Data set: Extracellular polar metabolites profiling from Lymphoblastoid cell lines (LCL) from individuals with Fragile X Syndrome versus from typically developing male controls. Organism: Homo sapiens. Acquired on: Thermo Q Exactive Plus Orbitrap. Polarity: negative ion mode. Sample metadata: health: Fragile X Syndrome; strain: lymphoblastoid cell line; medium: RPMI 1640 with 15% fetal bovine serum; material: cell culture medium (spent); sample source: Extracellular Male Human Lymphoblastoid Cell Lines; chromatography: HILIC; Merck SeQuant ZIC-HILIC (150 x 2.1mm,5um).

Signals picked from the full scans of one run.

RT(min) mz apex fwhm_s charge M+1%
6.19 170.996 1.3e5 20 - -
6.19 196.903 1.2e5 71 - -
6.19 164.894 5.1e4 20 - -
6.19 283.078 8.1e4 13 - -
6.21 160.892 6.3e4 79 - -
6.21 135.944 4.0e4 30 - -
6.24 117.019 9.4e4 12 - -
6.24 215.067 7.1e4 20 - -
6.24 89.050 6.8e4 29 - -
6.24 89.018 6.1e4 9 - -
6.24 74.992 5.3e4 29 - -
6.24 90.970 4.1e4 7 - -
6.29 180.033 3.1e5 14 - -
6.29 90.932 2.9e5 95 - -
6.29 244.065 1.1e5 16 - -
6.29 159.893 6.7e4 68 - -
6.29 134.912 6.2e4 66 - -
6.29 342.988 4.5e4 12 - -
6.29 185.117 4.4e4 6 - -
6.29 306.058 4.1e4 7 - -
6.31 199.062 8.5e4 35 - -
6.31 259.130 7.5e4 22 - -
6.31 165.004 4.8e4 14 - -
6.31 121.059 4.1e4 13 - -
6.33 153.029 1.8e5 20 - -
6.33 91.930 6.8e4 78 - -
6.33 265.044 5.5e4 13 - -
6.33 135.044 5.4e4 14 - -
6.33 88.996 4.7e4 9 - -
6.36 202.119 1.0e5 17 - -
6.36 171.040 6.5e4 14 - -
6.36 116.923 5.3e4 13 - -
6.36 94.037 4.9e4 22 - -
6.36 135.038 4.7e4 7 - -
6.36 151.030 4.3e4 12 - -
6.36 252.950 4.1e4 10 - -
6.38 82.040 4.0e5 19 - -
6.38 146.081 2.0e5 16 - -
6.38 173.007 1.9e5 17 - -
6.38 117.020 1.6e5 7 - -
